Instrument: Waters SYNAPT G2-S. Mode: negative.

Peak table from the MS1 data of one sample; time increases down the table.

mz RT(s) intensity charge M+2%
423.047 194 7.6e2 - -
116.050 194 6.5e2 - -
453.177 194 6.2e2 - -
260.150 194 4.4e2 - -
301.004 194 3.8e2 - -
240.124 195 4.1e3 1 -
269.045 195 3.9e3 1 -
271.155 195 3.3e3 - -
359.171 195 2.9e3 - -
385.151 195 1.7e3 - -
467.059 195 1.3e3 1 -
433.208 195 7.8e2 1 -
378.160 195 5.2e2 - -
535.111 195 4.4e2 - -
547.111 195 3.7e2 - -
329.123 195 3.5e2 - -
207.066 195 2.9e2 - -
267.030 196 4.3e3 - -
607.132 196 4.1e3 1 -
543.046 196 2.4e3 1 -
503.122 196 1.4e3 - -
333.155 196 8.5e2 - -
541.031 196 7.0e2 - -
565.027 196 5.2e2 - -
705.103 196 4.7e2 - -
335.173 196 4.3e2 - -
167.071 196 3.9e2 - -
387.000 196 3.5e2 - -
305.114 196 3.4e2 - -
175.024 197 4.8e3 1 -
113.024 197 3.4e3 - -
435.224 197 2.3e3 1 -
389.183 197 1.1e3 - -
371.097 197 8.5e2 - -
193.035 197 8.4e2 - -
363.166 197 6.9e2 - -
255.124 197 6.6e2 - -
647.127 197 5.9e2 1 -
301.166 197 5.4e2 - -
475.089 197 4.9e2 - -
447.225 197 4.7e2 - -
627.149 197 4.7e2 - -
285.171 197 4.0e2 - -
637.149 197 3.7e2 - -
258.135 198 2.4e3 - -
418.210 198 1.2e3 - -
723.114 198 7.6e2 - -
336.149 198 6.4e2 - -
325.094 198 6.2e2 - -
395.136 198 5.1e2 - -
399.131 198 5.0e2 - -
577.157 198 4.6e2 - -
405.176 198 4.3e2 - -
595.130 198 3.6e2 - -
391.197 198 3.3e2 - -
359.136 200 4.5e3 - -
557.135 200 1.4e3 - -
407.194 200 7.1e2 - -
441.087 200 6.1e2 - -
287.187 200 5.5e2 - -
269.140 200 3.7e2 - -
419.099 201 4.7e3 - -
223.109 201 2.5e3 - -
336.966 201 1.2e3 1 -
224.093 201 1.2e3 - -
419.228 201 9.4e2 - -
273.171 201 9.2e2 - -
425.183 201 7.9e2 - -
267.124 201 5.8e2 - -
381.065 201 4.1e2 - -
277.003 201 3.7e2 - -
237.040 202 4.9e3 - -
356.990 202 2.6e3 - -
478.080 202 2.0e3 1 -
383.134 202 1.7e3 - -
737.207 202 1.5e3 - -
240.979 202 1.1e3 - -
115.003 202 1.0e3 - -
498.074 202 9.8e2 - -
481.100 202 7.0e2 - -
278.132 202 6.9e2 - -
461.110 203 3.4e3 - -
597.128 203 2.8e3 1 -
201.113 203 1.8e3 - -
248.093 203 1.6e3 - -
466.112 203 1.5e3 - -
388.182 203 1.5e3 - -
461.074 203 1.3e3 - -
505.173 203 1.0e3 - -
499.159 203 9.7e2 - -
381.014 203 9.4e2 - -
242.997 203 7.6e2 - -
373.151 203 6.8e2 - -
372.167 203 5.8e2 - -
555.115 203 5.4e2 - -
246.078 203 4.7e2 - -
400.167 203 4.6e2 - -
502.019 204 3.1e3 1 20
113.024 204 3.1e3 - -
326.032 204 2.6e3 - -
365.019 204 2.5e3 - -
377.197 204 2.3e3 1 -
218.049 204 2.3e3 1 -
459.092 204 2.2e3 - -
447.121 204 2.1e3 - -
331.140 204 1.9e3 - -
306.007 204 1.3e3 - -
337.999 204 1.1e3 - -
497.131 204 8.7e2 - -
274.070 204 8.3e2 - -
132.048 204 7.9e2 - -
378.083 204 7.6e2 - -
320.058 204 7.5e2 - -
334.093 204 7.4e2 - -
131.050 204 5.1e2 - -
336.040 204 4.8e2 - -
229.017 204 4.4e2 - -
275.023 204 2.9e2 - -
505.137 205 1.1e3 - -
362.164 205 8.9e2 - -
301.166 205 8.0e2 - -
605.247 205 6.5e2 - -
360.152 205 4.6e2 - -
519.116 205 3.7e2 - -
463.162 205 3.2e2 - -
558.142 205 3.1e2 - -
405.213 206 3.7e3 - -
435.224 206 2.1e3 1 -
321.156 206 1.7e3 - -
185.082 206 1.3e3 - -
219.069 206 1.3e3 - -
137.097 206 8.1e2 - -
237.113 206 6.5e2 - -
155.023 206 3.3e2 - -
247.155 207 3.5e3 - -
577.121 207 2.0e3 1 -
282.135 207 9.1e2 - -
628.242 207 9.0e2 - -
675.087 207 6.8e2 - -
317.198 207 4.9e2 - -
419.195 207 3.2e2 - -
498.083 207 3.0e2 - -
377.146 208 2.2e3 - -
186.113 208 1.6e3 - -
244.082 208 1.1e3 - -
245.139 208 6.0e2 - -
285.041 208 6.0e2 - -
215.130 208 3.9e2 - -
533.168 209 2.6e3 - -
407.099 209 1.9e3 - -
265.144 209 1.9e3 - -
319.140 209 1.8e3 - -
248.096 209 1.4e3 - -
508.224 209 1.2e3 1 -
318.137 209 3.6e2 - -
280.065 209 3.6e2 - -
527.051 209 3.3e2 - -
127.076 209 3.0e2 - -
547.079 211 3.6e3 1 -
455.191 211 3.1e3 1 -
485.171 211 2.7e3 1 -
606.261 211 2.5e3 1 -
273.077 211 2.4e3 - -
523.128 211 1.4e3 - -
465.104 211 1.1e3 - -
487.130 211 1.0e3 - -
388.014 211 8.9e2 - -
252.034 211 8.3e2 - -
327.108 211 8.1e2 - -
207.065 211 7.3e2 - -
813.372 211 7.3e2 - -
621.086 211 7.2e2 - -
256.156 211 7.1e2 - -
369.193 211 6.8e2 - -
517.163 211 5.9e2 - -
172.077 211 5.6e2 - -
553.062 211 5.4e2 - -
569.124 211 5.0e2 - -
627.104 211 4.2e2 - -
333.192 211 3.6e2 - -
607.133 211 2.9e2 - -
363.167 212 4.5e3 1 -
445.079 212 4.3e3 1 -
141.092 212 1.9e3 - -
491.121 212 1.5e3 1 -
261.135 212 1.2e3 - -
483.116 212 7.3e2 - -
142.087 212 5.1e2 - -
333.156 212 4.7e2 - -
380.175 213 3.0e3 1 -
421.163 213 7.7e2 - -
461.133 213 5.0e2 - -
404.174 213 5.0e2 - -
187.098 213 4.1e2 - -
371.081 214 3.1e3 - -
240.125 214 1.6e3 - -
567.045 214 1.5e3 - -
651.159 214 1.1e3 - -
361.150 214 1.1e3 - -
419.099 214 6.9e2 - -
397.081 214 6.2e2 - -
197.082 214 4.8e2 - -
389.144 214 4.4e2 - -
174.956 214 3.6e2 - -
336.859 214 3.2e2 - -
242.140 215 4.7e3 - -
321.156 215 3.1e3 1 -
545.062 215 1.9e3 1 -
469.077 215 1.6e3 - -
309.146 215 1.0e3 - -
648.235 215 6.9e2 - -
252.088 215 2.9e2 - -
477.236 216 6.7e2 - -
180.912 216 6.6e2 - -
231.124 216 5.1e2 - -
269.175 216 3.5e2 - -
171.103 216 2.9e2 - -
413.146 217 2.0e3 - -
371.172 217 1.4e3 1 -
348.150 217 1.3e3 - -
445.043 217 1.2e3 - -
691.158 217 8.7e2 - -
273.171 217 8.6e2 - -
137.024 217 7.6e2 - -
285.171 217 6.6e2 - -
713.141 217 6.2e2 - -
461.074 217 4.6e2 - -
558.138 217 3.7e2 - -
383.172 218 4.2e3 1 -
336.149 218 3.5e3 1 6
324.157 218 3.2e3 - -
359.135 218 2.7e3 - -
193.035 218 1.7e3 - -
177.095 218 1.0e3 - -
194.082 218 7.8e2 - -
266.108 218 6.6e2 - -
349.165 218 4.6e2 - -
399.128 218 4.6e2 - -
481.141 218 4.3e2 - -
360.146 218 4.0e2 - -
149.061 218 4.0e2 - -
459.057 218 3.6e2 - -
343.141 218 3.5e2 - -
239.129 219 3.9e3 - -
210.077 219 3.8e3 - -
216.910 219 2.2e3 - -
344.118 219 2.1e3 1 -
234.974 219 1.3e3 - -
507.153 219 1.2e3 - -
271.155 219 1.1e3 - -
291.092 219 7.7e2 - -
415.198 219 6.8e2 - -
270.060 219 5.9e2 - -
497.099 219 3.8e2 - -
116.035 220 5.0e3 - -
184.098 220 2.5e3 - -
336.074 220 2.3e3 - -
445.079 220 2.3e3 1 -
240.124 220 1.6e3 - -
449.110 220 1.4e3 - -
345.156 220 1.2e3 - -
198.114 220 5.2e2 - -
543.050 220 4.2e2 - -
215.129 220 4.0e2 - -
449.203 220 3.5e2 - -
457.171 220 3.5e2 - -
413.185 220 3.2e2 - -
199.098 220 3.0e2 - -
299.057 220 3.0e2 - -
352.051 220 2.9e2 - -
218.905 220 2.9e2 - -
805.329 222 9.6e2 - -
103.003 222 4.0e2 - -
113.024 223 4.1e3 1 -
439.102 223 4.0e3 - -
636.178 223 2.7e3 - -
553.042 223 2.3e3 - -
175.097 223 2.1e3 - -
485.108 223 2.0e3 - -
873.204 223 1.2e3 - -
651.004 223 8.0e2 - -
455.075 223 7.4e2 - -
297.172 223 5.3e2 - -
559.149 223 3.7e2 - -
307.134 224 3.6e3 - -
399.168 224 1.4e3 - -
435.225 224 1.1e3 - -
267.124 224 8.5e2 - -
555.048 224 3.9e2 - -
401.035 224 3.5e2 - -
289.003 224 3.1e2 - -
283.118 224 3.0e2 - -
319.140 225 1.3e3 - -
622.197 225 1.1e3 - -
437.949 225 7.6e2 - -
439.162 225 7.0e2 - -
382.173 225 5.1e2 - -
248.096 225 4.8e2 - -
354.945 225 4.1e2 - -
647.126 225 3.2e2 - -
408.205 225 2.9e2 - -
303.993 226 2.1e3 - -
551.073 226 2.0e3 - -
331.141 226 8.5e2 - -
304.995 226 8.0e2 - -
464.065 226 7.6e2 - -
772.108 226 7.3e2 - -
417.212 226 7.2e2 - -
323.061 226 6.7e2 - -
443.192 226 6.6e2 - -
107.050 226 5.7e2 - -
363.076 226 4.3e2 - -
499.220 226 4.2e2 - -
447.189 226 3.4e2 - -
545.058 227 4.6e3 1 -
658.180 227 2.6e3 - -
674.152 227 2.2e3 1 -
409.142 227 2.1e3 - -
327.109 227 2.0e3 - -
625.143 227 1.8e3 1 -
879.223 227 1.2e3 - -
405.178 227 1.1e3 1 -
291.091 227 9.1e2 1 -
131.050 227 8.4e2 - -
379.014 227 7.1e2 - -
339.990 227 6.7e2 - -
469.077 227 6.7e2 - -
385.150 227 4.5e2 - -
593.152 227 4.2e2 - -
395.139 227 4.2e2 - -
594.294 227 4.1e2 - -
429.177 227 3.3e2 - -
271.062 228 3.3e3 1 -
253.119 228 2.3e3 - -
567.042 228 2.2e3 - -
193.035 228 2.0e3 - -
253.018 228 1.0e3 - -
509.168 228 6.5e2 - -
259.998 228 4.4e2 - -
443.194 228 3.9e2 - -
301.166 228 2.9e2 - -
303.055 228 2.9e2 - -
379.213 229 3.8e3 - -
547.147 229 2.7e3 1 -
865.221 229 2.3e3 1 -
660.148 229 1.0e3 - -
271.119 229 7.9e2 - -
303.138 229 6.2e2 - -
227.129 229 6.0e2 - -
887.201 229 5.7e2 - -
648.237 229 5.1e2 - -
553.042 230 2.3e3 1 23
447.157 230 8.2e2 - -
248.990 230 6.4e2 - -
637.142 230 6.1e2 - -
273.078 230 3.6e2 - -
360.150 230 3.3e2 - -
380.175 231 4.7e3 1 -
113.024 231 4.6e3 - -
242.140 231 3.6e3 1 -
439.102 231 3.5e3 1 -
241.087 231 3.4e3 - -
517.046 231 2.8e3 - -
873.203 231 2.7e3 - -
485.107 231 2.5e3 - -
321.011 231 2.3e3 1 -
807.347 231 1.7e3 - -
399.110 231 1.7e3 - -
355.119 231 1.5e3 - -
971.159 231 1.2e3 - -
435.130 231 1.1e3 - -
501.073 231 8.3e2 - -
417.900 231 6.5e2 - -
121.029 231 6.1e2 - -
135.045 231 5.3e2 - -
935.224 231 5.2e2 - -
516.037 231 4.0e2 - -
417.526 231 3.9e2 - -
851.242 233 5.1e3 - -
531.083 233 4.7e3 - -
657.021 233 8.3e2 - -
819.309 233 8.0e2 - -
257.082 233 7.1e2 - -
651.002 233 6.6e2 - -
243.124 233 6.0e2 - -
723.111 233 5.7e2 - -
450.182 233 3.8e2 - -
867.237 233 3.6e2 - -
518.085 233 2.9e2 - -
447.131 234 3.7e3 1 -
245.139 234 2.4e3 1 -
186.113 234 2.3e3 - -
801.300 234 1.3e3 - -
294.138 234 9.5e2 - -
526.234 234 5.4e2 - -
226.030 234 4.3e2 - -
545.100 234 4.1e2 - -
723.105 234 3.9e2 - -
449.109 234 3.2e2 - -
256.155 235 2.8e3 1 -
